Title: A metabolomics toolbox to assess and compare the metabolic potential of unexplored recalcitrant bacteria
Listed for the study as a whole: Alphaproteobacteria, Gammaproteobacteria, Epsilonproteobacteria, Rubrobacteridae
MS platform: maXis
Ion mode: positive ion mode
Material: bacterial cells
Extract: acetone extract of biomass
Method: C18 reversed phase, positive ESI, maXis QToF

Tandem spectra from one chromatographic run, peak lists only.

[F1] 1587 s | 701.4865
[mz 283.264 abund 2; mz 284.268 abund 1; mz 309.280 abund 2; mz 310.283 abund 1; mz 701.482 abund 100]

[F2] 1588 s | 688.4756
[mz 283.264 abund 4; mz 309.280 abund 5; mz 686.452 abund 2; mz 688.475 abund 100]

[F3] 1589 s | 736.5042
[mz 309.280 abund 6; mz 310.284 abund 1; mz 701.482 abund 3; mz 701.984 abund 2; mz 702.486 abund 1; mz 736.504 abund 100]

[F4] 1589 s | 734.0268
[mz 67.054 abund 3; mz 69.070 abund 3; mz 83.086 abund 2; mz 95.086 abund 4; mz 265.253 abund 3; mz 271.153 abund 4; mz 309.280 abund 100; mz 310.283 abund 21; mz 701.483 abund 17; mz 701.985 abund 14; mz 702.486 abund 5; mz 734.026 abund 9]

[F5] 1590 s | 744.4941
[mz 309.279 abund 4; mz 714.490 abund 18; mz 714.992 abund 6; mz 744.492 abund 100]

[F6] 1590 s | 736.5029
[mz 309.280 abund 8; mz 310.284 abund 2; mz 701.482 abund 1; mz 736.503 abund 100]

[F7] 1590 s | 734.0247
[mz 67.055 abund 3; mz 69.070 abund 4; mz 81.070 abund 3; mz 83.085 abund 3; mz 93.070 abund 2; mz 95.086 abund 4; mz 97.101 abund 3; mz 109.101 abund 2; mz 265.253 abund 2; mz 271.153 abund 3; mz 287.145 abund 2; mz 309.280 abund 100; mz 310.283 abund 22; mz 311.288 abund 3; mz 349.182 abund 2; mz 393.210 abund 2; mz 701.481 abund 6; mz 701.984 abund 4; mz 702.484 abund 2; mz 734.026 abund 5]

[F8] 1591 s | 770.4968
[mz 701.485 abund 2; mz 701.983 abund 1; mz 714.489 abund 1; mz 714.994 abund 1; mz 736.504 abund 100; mz 737.005 abund 83; mz 737.507 abund 41; mz 738.007 abund 13; mz 738.510 abund 4]

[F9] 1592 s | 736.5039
[mz 309.280 abund 8; mz 310.284 abund 2; mz 736.504 abund 100]

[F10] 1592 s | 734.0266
[mz 67.054 abund 2; mz 69.070 abund 3; mz 81.070 abund 3; mz 83.086 abund 4; mz 93.070 abund 2; mz 95.086 abund 3; mz 97.101 abund 2; mz 199.095 abund 2; mz 265.253 abund 2; mz 271.154 abund 3; mz 309.280 abund 100; mz 310.284 abund 23; mz 311.285 abund 3; mz 315.179 abund 2; mz 349.186 abund 3; mz 437.237 abund 2; mz 701.481 abund 2; mz 734.028 abund 6]

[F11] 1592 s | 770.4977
[mz 714.493 abund 1; mz 714.992 abund 1; mz 736.504 abund 100; mz 737.006 abund 88; mz 737.508 abund 39; mz 738.009 abund 13; mz 738.510 abund 4; mz 739.009 abund 1]

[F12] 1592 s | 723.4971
[mz 283.265 abund 2; mz 309.281 abund 3; mz 692.981 abund 1; mz 721.499 abund 1; mz 723.497 abund 100]

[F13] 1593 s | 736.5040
[mz 309.280 abund 7; mz 310.284 abund 2; mz 736.504 abund 100]

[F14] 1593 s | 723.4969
[mz 95.086 abund 1; mz 283.264 abund 2; mz 309.280 abund 3; mz 310.284 abund 1; mz 721.504 abund 1; mz 723.497 abund 100]

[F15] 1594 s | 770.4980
[mz 736.505 abund 100; mz 737.006 abund 83; mz 737.508 abund 42; mz 738.009 abund 14; mz 738.509 abund 3]

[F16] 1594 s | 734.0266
[mz 67.054 abund 2; mz 69.070 abund 4; mz 81.070 abund 3; mz 83.085 abund 3; mz 93.070 abund 2; mz 95.086 abund 4; mz 109.102 abund 2; mz 271.153 abund 3; mz 309.280 abund 100; mz 310.283 abund 23; mz 311.286 abund 3; mz 315.178 abund 2; mz 318.255 abund 2; mz 349.184 abund 2; mz 353.307 abund 2; mz 393.211 abund 2; mz 551.393 abund 2; mz 683.474 abund 2; mz 727.498 abund 2; mz 734.027 abund 5]

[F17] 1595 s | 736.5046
[mz 309.280 abund 7; mz 310.284 abund 2; mz 736.504 abund 100]

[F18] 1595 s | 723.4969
[mz 283.264 abund 3; mz 284.267 abund 1; mz 309.280 abund 3; mz 310.284 abund 1; mz 723.495 abund 100]

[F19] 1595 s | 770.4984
[mz 736.503 abund 100; mz 737.005 abund 85; mz 737.507 abund 41; mz 738.009 abund 14; mz 738.510 abund 3]

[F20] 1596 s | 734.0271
[mz 67.054 abund 2; mz 69.070 abund 5; mz 81.070 abund 4; mz 83.086 abund 3; mz 93.070 abund 2; mz 95.085 abund 3; mz 97.102 abund 2; mz 109.101 abund 2; mz 243.121 abund 2; mz 265.254 abund 2; mz 271.153 abund 3; mz 287.148 abund 2; mz 309.280 abund 100; mz 310.283 abund 20; mz 311.286 abund 2; mz 349.183 abund 2; mz 393.210 abund 2; mz 551.393 abund 2; mz 655.441 abund 2; mz 734.025 abund 6]

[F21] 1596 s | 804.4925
[mz 81.070 abund 2; mz 184.005 abund 6; mz 675.500 abund 5; mz 676.501 abund 2; mz 736.503 abund 100; mz 737.005 abund 86; mz 737.506 abund 46; mz 738.007 abund 14; mz 738.512 abund 4; mz 802.563 abund 59]

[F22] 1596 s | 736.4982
[mz 309.280 abund 8; mz 310.283 abund 2; mz 736.503 abund 100]

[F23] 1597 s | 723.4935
[mz 283.264 abund 4; mz 284.267 abund 1; mz 309.280 abund 3; mz 310.283 abund 1; mz 723.495 abund 100]

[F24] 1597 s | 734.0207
[mz 67.054 abund 2; mz 69.070 abund 3; mz 81.070 abund 3; mz 83.085 abund 4; mz 95.086 abund 3; mz 97.102 abund 2; mz 109.101 abund 2; mz 265.253 abund 2; mz 271.152 abund 3; mz 309.280 abund 100; mz 310.283 abund 23; mz 311.286 abund 3; mz 342.240 abund 2; mz 353.306 abund 2; mz 393.209 abund 2; mz 463.339 abund 1; mz 727.499 abund 2; mz 731.481 abund 2; mz 731.984 abund 2; mz 734.026 abund 5]

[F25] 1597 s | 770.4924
[mz 736.504 abund 100; mz 737.005 abund 84; mz 737.507 abund 38; mz 738.008 abund 13; mz 738.512 abund 3]

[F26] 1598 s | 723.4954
[mz 283.264 abund 4; mz 284.267 abund 1; mz 309.280 abund 3; mz 310.284 abund 1; mz 723.496 abund 100]

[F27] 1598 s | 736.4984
[mz 309.280 abund 7; mz 310.283 abund 2; mz 736.502 abund 100]

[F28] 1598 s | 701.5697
[mz 226.951 abund 3; mz 631.468 abund 8; mz 632.470 abund 4; mz 701.571 abund 100]

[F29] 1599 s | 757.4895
[mz 309.280 abund 5; mz 723.495 abund 100; mz 723.997 abund 84; mz 724.498 abund 39; mz 725.000 abund 11; mz 725.501 abund 3]

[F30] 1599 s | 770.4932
[mz 736.504 abund 100; mz 737.005 abund 85; mz 737.507 abund 41; mz 738.008 abund 13; mz 738.512 abund 3]

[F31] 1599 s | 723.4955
[mz 283.264 abund 4; mz 284.268 abund 1; mz 309.281 abund 3; mz 310.284 abund 1; mz 723.496 abund 100]

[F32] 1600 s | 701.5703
[mz 226.952 abund 2; mz 631.471 abund 4; mz 632.471 abund 3; mz 701.570 abund 100]

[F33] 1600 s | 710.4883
[mz 283.266 abund 5; mz 309.280 abund 7; mz 689.427 abund 4; mz 708.465 abund 7; mz 708.968 abund 8; mz 710.489 abund 100]

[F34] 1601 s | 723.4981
[mz 283.265 abund 3; mz 284.267 abund 1; mz 309.281 abund 2; mz 310.284 abund 1; mz 723.497 abund 100]

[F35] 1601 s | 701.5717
[mz 226.952 abund 2; mz 631.468 abund 3; mz 701.570 abund 100]

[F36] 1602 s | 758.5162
[mz 309.281 abund 7; mz 310.283 abund 2; mz 723.495 abund 38; mz 723.997 abund 34; mz 724.500 abund 19; mz 724.999 abund 5; mz 725.504 abund 2; mz 758.516 abund 100]

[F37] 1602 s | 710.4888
[mz 283.263 abund 3; mz 309.279 abund 5; mz 708.464 abund 7; mz 708.967 abund 4; mz 710.488 abund 100]

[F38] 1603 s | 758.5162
[mz 309.280 abund 5; mz 310.285 abund 1; mz 723.497 abund 19; mz 723.998 abund 16; mz 724.500 abund 8; mz 725.001 abund 2; mz 758.517 abund 100]

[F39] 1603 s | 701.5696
[mz 226.952 abund 3; mz 701.570 abund 100]

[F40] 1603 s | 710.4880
[mz 283.264 abund 4; mz 309.280 abund 3; mz 708.464 abund 10; mz 708.967 abund 7; mz 710.487 abund 100]

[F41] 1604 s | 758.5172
[mz 309.281 abund 5; mz 310.284 abund 1; mz 723.497 abund 3; mz 723.998 abund 3; mz 724.499 abund 1; mz 756.542 abund 1; mz 758.517 abund 100]

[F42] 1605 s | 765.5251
[mz 309.279 abund 7; mz 765.525 abund 100]

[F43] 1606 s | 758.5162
[mz 271.152 abund 1; mz 309.280 abund 8; mz 310.284 abund 2; mz 723.498 abund 1; mz 723.995 abund 1; mz 756.541 abund 1; mz 758.517 abund 100]

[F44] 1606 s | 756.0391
[mz 69.070 abund 5; mz 81.070 abund 4; mz 83.086 abund 4; mz 95.086 abund 4; mz 271.154 abund 3; mz 309.280 abund 100; mz 310.283 abund 22; mz 311.287 abund 4; mz 349.186 abund 3; mz 723.495 abund 9; mz 723.999 abund 5; mz 724.496 abund 2; mz 727.498 abund 2; mz 754.000 abund 3; mz 756.037 abund 10]

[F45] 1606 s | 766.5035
[mz 309.280 abund 4; mz 736.505 abund 7; mz 737.006 abund 4; mz 764.524 abund 3; mz 764.862 abund 3; mz 766.506 abund 100]

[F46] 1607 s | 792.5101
[mz 736.503 abund 2; mz 737.007 abund 2; mz 758.518 abund 100; mz 759.019 abund 96; mz 759.521 abund 42; mz 760.021 abund 14; mz 760.525 abund 4]

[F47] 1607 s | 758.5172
[mz 309.280 abund 8; mz 310.284 abund 2; mz 758.518 abund 100]

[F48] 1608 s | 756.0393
[mz 67.055 abund 2; mz 69.070 abund 5; mz 81.070 abund 3; mz 83.086 abund 4; mz 93.070 abund 2; mz 95.086 abund 4; mz 97.102 abund 2; mz 107.086 abund 2; mz 109.102 abund 3; mz 265.254 abund 2; mz 271.154 abund 2; mz 309.280 abund 100; mz 310.284 abund 21; mz 311.287 abund 3; mz 353.306 abund 3; mz 364.254 abund 2; mz 437.238 abund 2; mz 723.996 abund 2; mz 727.497 abund 2; mz 756.040 abund 8]

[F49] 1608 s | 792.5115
[mz 758.517 abund 100; mz 759.019 abund 83; mz 759.520 abund 36; mz 760.023 abund 16; mz 760.522 abund 3]

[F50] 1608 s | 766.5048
[mz 309.280 abund 3; mz 736.503 abund 6; mz 766.504 abund 100]

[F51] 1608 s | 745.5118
[mz 283.265 abund 3; mz 309.282 abund 4; mz 743.515 abund 2; mz 745.509 abund 100]

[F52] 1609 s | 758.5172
[mz 309.280 abund 9; mz 310.283 abund 2; mz 756.539 abund 1; mz 758.517 abund 100]

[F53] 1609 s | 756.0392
[mz 67.054 abund 3; mz 69.070 abund 5; mz 81.070 abund 2; mz 83.086 abund 4; mz 93.070 abund 2; mz 95.085 abund 3; mz 97.102 abund 2; mz 109.101 abund 2; mz 135.117 abund 1; mz 265.254 abund 2; mz 271.152 abund 3; mz 309.280 abund 100; mz 310.283 abund 22; mz 311.286 abund 3; mz 315.179 abund 2; mz 349.185 abund 2; mz 353.307 abund 3; mz 393.213 abund 2; mz 437.237 abund 1; mz 756.039 abund 8]

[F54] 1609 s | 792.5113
[mz 758.517 abund 100; mz 759.019 abund 84; mz 759.521 abund 41; mz 760.021 abund 16; mz 760.523 abund 3]

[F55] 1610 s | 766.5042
[mz 309.280 abund 4; mz 736.502 abund 3; mz 737.005 abund 2; mz 764.524 abund 2; mz 764.859 abund 2; mz 766.504 abund 100]

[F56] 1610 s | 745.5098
[mz 283.265 abund 2; mz 309.280 abund 3; mz 743.517 abund 2; mz 745.509 abund 100]

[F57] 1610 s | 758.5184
[mz 309.280 abund 7; mz 310.284 abund 2; mz 756.541 abund 1; mz 758.517 abund 100]

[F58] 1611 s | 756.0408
[mz 67.054 abund 3; mz 69.070 abund 4; mz 79.054 abund 2; mz 81.070 abund 3; mz 83.085 abund 3; mz 95.086 abund 4; mz 97.101 abund 3; mz 109.102 abund 2; mz 265.254 abund 2; mz 271.152 abund 3; mz 287.148 abund 2; mz 309.280 abund 100; mz 310.283 abund 23; mz 311.286 abund 2; mz 315.179 abund 2; mz 349.184 abund 2; mz 353.306 abund 2; mz 393.210 abund 2; mz 727.498 abund 2; mz 753.997 abund 2; mz 756.038 abund 8]

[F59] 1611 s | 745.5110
[mz 283.264 abund 3; mz 309.280 abund 3; mz 743.512 abund 1; mz 745.508 abund 100]

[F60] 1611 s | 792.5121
[mz 758.517 abund 100; mz 759.018 abund 84; mz 759.520 abund 40; mz 760.021 abund 15; mz 760.521 abund 3; mz 761.023 abund 1]

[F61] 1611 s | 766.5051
[mz 309.279 abund 3; mz 736.502 abund 4; mz 766.504 abund 100]

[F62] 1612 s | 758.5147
[mz 309.280 abund 9; mz 310.283 abund 2; mz 758.517 abund 100]

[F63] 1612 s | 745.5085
[mz 283.264 abund 3; mz 284.268 abund 1; mz 309.280 abund 3; mz 743.034 abund 1; mz 743.531 abund 1; mz 745.508 abund 100]
